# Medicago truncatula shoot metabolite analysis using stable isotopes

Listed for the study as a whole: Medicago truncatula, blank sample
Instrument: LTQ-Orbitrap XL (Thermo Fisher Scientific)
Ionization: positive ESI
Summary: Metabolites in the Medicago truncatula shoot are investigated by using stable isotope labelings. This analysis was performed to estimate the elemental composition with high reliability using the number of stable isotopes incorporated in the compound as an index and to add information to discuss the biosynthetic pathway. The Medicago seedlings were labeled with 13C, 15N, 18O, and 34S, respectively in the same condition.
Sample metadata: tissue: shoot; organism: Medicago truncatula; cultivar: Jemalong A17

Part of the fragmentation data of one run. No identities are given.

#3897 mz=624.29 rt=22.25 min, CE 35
456.99 100
580.24 64
439.04 64
606.39 50
209.20 46
345.07 34
191.09 30
421.16 20
589.18 19
475.17 14
605.65 14
571.01 13
474.44 12
271.17 11
592.34 10
381.10 9
327.30 9
272.18 9
588.22 9
341.29 8
608.02 8
227.22 8
395.46 7
362.98 7
301.28 6
562.37 6
462.42 6
385.25 6
353.25 6
438.43 5
423.35 5
578.38 5
394.78 5
323.29 5
614.90 5
484.71 4

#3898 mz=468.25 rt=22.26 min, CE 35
289.06 100
450.52 70
422.31 45
379.26 43
449.90 18
253.13 10
287.25 8
327.34 5
328.86 4
372.91 4
405.30 4
432.15 4
404.32 3
271.16 3
333.26 3
235.11 2
423.59 2

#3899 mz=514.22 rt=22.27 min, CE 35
482.17 100
496.32 13

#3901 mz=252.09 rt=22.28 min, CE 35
134.02 100
234.11 90
235.13 12
116.01 5
88.08 4
135.07 3
206.00 3

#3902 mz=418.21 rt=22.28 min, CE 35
382.75 100
400.71 41
381.99 32
221.05 30
355.16 13
396.34 9
256.18 8
337.22 7
373.24 6
255.16 5
380.39 4
374.31 4
399.57 3
372.17 2

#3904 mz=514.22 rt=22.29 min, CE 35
482.19 100
496.32 13

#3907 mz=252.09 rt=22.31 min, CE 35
134.04 100
234.10 92
235.17 12
116.07 5
88.01 4
135.11 4
206.02 4

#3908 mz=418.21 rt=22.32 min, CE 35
382.68 100
400.70 27
256.12 24
221.02 22
255.17 17
381.75 13
355.08 8
373.25 6
337.27 6
396.30 4
374.25 3
399.58 3
372.37 3

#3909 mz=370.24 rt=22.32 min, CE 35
163.09 100
207.07 11
208.18 4
352.38 3
185.09 2

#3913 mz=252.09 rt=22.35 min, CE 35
134.01 100
234.05 98
235.08 13
115.98 5
135.12 4
87.97 4
206.06 4

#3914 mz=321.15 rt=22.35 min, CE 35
182.03 100
302.91 40
301.95 4
304.19 3
164.20 2

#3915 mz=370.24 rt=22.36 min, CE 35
163.15 100
207.14 26
208.14 6
352.19 6
351.36 4
185.09 4
325.20 2
248.08 2
324.46 2
353.35 2

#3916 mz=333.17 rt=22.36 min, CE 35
291.26 100
284.21 48
316.14 12
302.28 11
301.41 10
259.18 4

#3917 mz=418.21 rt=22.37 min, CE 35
256.15 100
382.73 70
255.17 38
355.27 30
400.40 29
374.32 15
372.19 14
221.01 12
337.32 11
381.87 10
373.30 10
401.01 9
399.77 7
377.20 7
359.24 4
402.02 3
386.13 3
332.14 3
409.16 3
396.07 2
371.56 2
398.82 2

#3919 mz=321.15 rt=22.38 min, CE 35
182.03 100
302.48 22
303.13 15

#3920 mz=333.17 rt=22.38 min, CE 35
291.28 100
284.30 50
316.24 13
302.27 12
301.30 9
259.31 3

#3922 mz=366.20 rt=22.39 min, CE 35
321.04 100
182.16 5
302.56 5
348.21 3
303.18 2

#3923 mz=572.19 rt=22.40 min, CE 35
554.23 100
319.25 27
337.14 22
536.20 11
301.18 8
528.31 2
527.20 2
539.92 2

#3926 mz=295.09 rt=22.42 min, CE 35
277.08 100
174.15 33
202.05 15
233.19 11
94.09 5
146.09 5
104.07 3
192.22 3
158.12 2

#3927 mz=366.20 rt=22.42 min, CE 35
321.06 100
302.88 6
182.03 4
348.30 3

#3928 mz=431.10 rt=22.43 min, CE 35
255.16 100

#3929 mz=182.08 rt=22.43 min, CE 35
164.10 100

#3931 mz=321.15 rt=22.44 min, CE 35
182.03 100
302.64 27
303.30 10
301.54 2

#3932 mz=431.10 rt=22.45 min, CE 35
255.12 100

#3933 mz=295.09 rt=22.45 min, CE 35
277.12 100
174.04 30
202.12 15
233.13 11
94.02 5
146.07 4
104.01 3
192.17 3
158.10 3

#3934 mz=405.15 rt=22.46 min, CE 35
369.97 100
387.76 66
386.87 7
231.01 3
341.22 3
352.23 2

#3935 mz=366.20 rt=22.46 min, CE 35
321.06 100
348.16 6
182.09 5
302.99 5
334.26 5
349.05 3
330.49 2
324.26 2
302.26 2

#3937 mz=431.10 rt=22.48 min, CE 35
255.15 100
256.17 14

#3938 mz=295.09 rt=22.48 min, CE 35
277.04 100
174.07 32
202.08 15
233.13 12
94.01 6
146.04 5
103.98 4
192.12 3
158.03 2

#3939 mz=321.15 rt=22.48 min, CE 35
182.00 100
302.91 45
301.91 6
304.23 4
164.20 2

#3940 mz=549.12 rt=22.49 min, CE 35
301.14 100

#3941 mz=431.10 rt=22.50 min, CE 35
256.19 100
255.16 44

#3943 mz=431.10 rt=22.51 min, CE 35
255.18 100
256.18 13

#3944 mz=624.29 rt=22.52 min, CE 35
457.08 100
439.11 66
606.20 65
209.21 42
345.11 25
191.11 24
421.22 21
227.18 16
589.13 14
362.90 11
474.96 10
327.25 8
381.00 8
395.44 8
447.15 7
376.10 7
269.29 7
456.16 7
323.10 7
588.42 6
577.96 6
562.25 5
561.21 5
571.25 5
378.98 5
614.97 5
275.27 5
592.12 5
353.33 5
403.20 4
446.46 4
287.10 4
570.58 3
607.26 3
400.96 3
223.11 3

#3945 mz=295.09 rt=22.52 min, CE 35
277.05 100
174.11 28
202.06 15
233.20 12
94.06 7
146.12 5
249.22 4
104.00 3
192.21 3
173.45 2
259.18 2
156.04 2

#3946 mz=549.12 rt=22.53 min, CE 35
301.16 100
531.33 3

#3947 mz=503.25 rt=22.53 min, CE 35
371.08 100
209.20 70
485.33 4
191.16 3
165.16 3
151.08 2

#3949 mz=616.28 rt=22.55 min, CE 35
338.93 100
320.91 50
470.87 40
294.98 20
452.92 18
308.99 17
470.23 14
259.07 9
434.78 8
272.96 7
320.08 7
302.94 6
291.02 4
277.05 4
416.94 4
321.90 3
555.34 3
599.20 3
598.19 2
243.23 2
340.04 2
471.70 2

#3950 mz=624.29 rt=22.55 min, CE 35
457.06 100
439.04 77
606.39 72
447.38 64
209.19 48
605.69 30
191.07 29
446.31 26
448.36 26
421.29 21
345.21 20
445.26 18
571.21 17
474.81 13
588.45 13
580.24 13
589.29 11
456.26 11
269.23 10
340.92 10
376.10 9
323.18 9
227.34 8
381.04 7
562.05 7
484.43 7
275.36 7
363.12 7
603.16 6
569.44 6
353.15 6
596.13 6
614.92 6
560.95 6
462.73 5
477.13 5

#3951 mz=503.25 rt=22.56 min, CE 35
371.07 100
209.18 72
191.09 7
165.19 3
485.44 2
484.79 2
